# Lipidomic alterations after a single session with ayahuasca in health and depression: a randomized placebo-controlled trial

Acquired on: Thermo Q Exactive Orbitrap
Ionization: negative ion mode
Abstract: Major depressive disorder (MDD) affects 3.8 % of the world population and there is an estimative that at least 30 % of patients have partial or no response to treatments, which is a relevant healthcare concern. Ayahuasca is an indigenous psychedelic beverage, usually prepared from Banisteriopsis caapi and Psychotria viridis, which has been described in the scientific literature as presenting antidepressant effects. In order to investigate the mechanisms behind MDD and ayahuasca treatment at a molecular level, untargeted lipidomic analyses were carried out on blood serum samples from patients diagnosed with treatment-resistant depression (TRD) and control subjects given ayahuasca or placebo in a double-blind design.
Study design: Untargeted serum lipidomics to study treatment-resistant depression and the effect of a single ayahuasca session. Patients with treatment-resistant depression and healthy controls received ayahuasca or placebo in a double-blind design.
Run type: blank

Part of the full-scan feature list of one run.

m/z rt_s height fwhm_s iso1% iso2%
146.9708 371 1.0e5 113 - -
375.1661 371 8.4e4 7 - -
213.1136 371 6.9e4 26 - -
332.8839 371 6.1e4 6 - -
137.0608 372 6.6e4 7 - -
225.1495 372 6.2e4 7 - -
185.0277 372 6.0e4 6 - -
229.1079 372 6.4e4 24 - -
282.9483 372 6.2e4 3 - -
189.9795 372 6.2e4 33 - -
237.9506 373 9.1e4 71 - -
153.0921 373 6.5e4 6 - -
391.3157 375 9.0e4 41 - -
139.0765 375 6.5e4 13 - -
146.9186 375 5.9e4 22 - -
184.0981 375 6.6e4 4 - -
346.8786 376 2.7e5 152 - -
113.0609 376 9.8e4 134 - -
301.0776 376 7.7e4 18 - -
271.1917 376 6.0e4 24 - -
216.9161 377 1.1e5 13 - -
255.1238 377 9.2e4 27 - -
283.1917 377 7.3e4 24 - -
243.1966 377 6.3e4 10 - -
272.9229 377 6.1e4 7 - -
469.8854 378 1.3e5 55 - -
372.8654 378 7.2e4 40 - -
216.9920 378 3.2e5 104 - -
407.2653 378 7.3e4 21 - -
217.0220 379 7.9e4 7 - -
301.1657 379 6.5e4 33 - -
403.3065 380 3.0e5 7 38 -
249.1497 380 8.7e4 21 - -
371.1702 380 7.3e4 6 - -
316.9247 380 6.9e4 16 - -
259.1190 381 7.3e4 10 - -
161.0455 381 6.8e4 4 - -
217.0871 381 1.2e5 14 - -
465.2798 381 1.2e5 12 - -
352.9487 381 7.8e4 35 - -
619.2999 381 7.4e4 12 - -
517.0037 381 6.3e4 13 - -
117.0558 382 8.6e4 27 - -
223.7984 382 7.5e4 16 - -
225.1133 382 6.7e4 12 - -
208.0982 382 6.0e4 4 - -
141.0113 383 2.4e5 15 - -
270.8986 383 1.1e5 41 - -
465.3351 383 9.6e4 11 - -
131.0614 383 8.9e4 15 - -
219.9991 383 8.5e4 35 - -
218.9633 383 7.3e4 57 - -
226.1450 383 6.2e4 14 - -
365.8887 384 1.1e5 95 - -
355.0108 384 9.6e4 32 - -
616.3261 384 8.5e4 23 - -
412.8741 384 5.9e4 6 - -
157.0356 384 7.8e4 62 - -
153.0386 384 7.1e4 18 - -
206.9805 384 7.0e4 10 - -
216.9944 385 2.4e5 101 - -
287.0447 386 8.1e4 10 - -
361.0120 386 7.4e4 5 - -
171.0663 386 7.4e4 35 - -
183.0047 386 7.2e4 60 - -
512.8383 386 6.9e4 29 - -
331.1763 386 6.6e4 28 - -
169.1233 386 6.1e4 4 - -
141.0619 387 1.2e5 8 - -
532.9815 387 1.1e5 8 - -
127.0765 387 8.0e4 69 - -
327.2540 387 7.0e4 4 - -
435.8612 387 6.6e4 15 - -
319.0336 387 5.9e4 5 - -
442.9797 387 1.3e5 10 - -
217.0894 387 1.2e5 18 - -
149.0607 387 8.4e4 80 - -
234.9286 387 7.7e4 30 - -
494.8273 387 6.2e4 7 - -
465.5768 387 5.9e4 4 - -
137.0608 387 5.9e4 7 - -
391.3157 388 8.1e4 16 - -
183.0329 388 7.1e4 4 - -
431.2285 389 7.7e4 44 - -
465.2799 389 1.2e5 7 - -
255.9607 389 8.5e4 12 - -
123.0564 389 7.3e4 10 - -
572.8045 389 6.5e4 7 - -
251.1485 389 6.3e4 10 - -
192.1393 389 6.2e4 6 - -
391.3056 389 6.1e4 5 - -
479.3229 389 6.1e4 8 - -
219.9991 390 8.6e4 47 - -
469.3114 390 8.3e4 13 - -
259.1553 390 7.1e4 21 - -
165.0557 390 6.5e4 10 - -
465.3516 390 6.1e4 15 - -
113.0245 390 5.8e4 11 - -
355.9779 391 3.6e5 116 - -
216.9188 391 1.4e5 63 - -
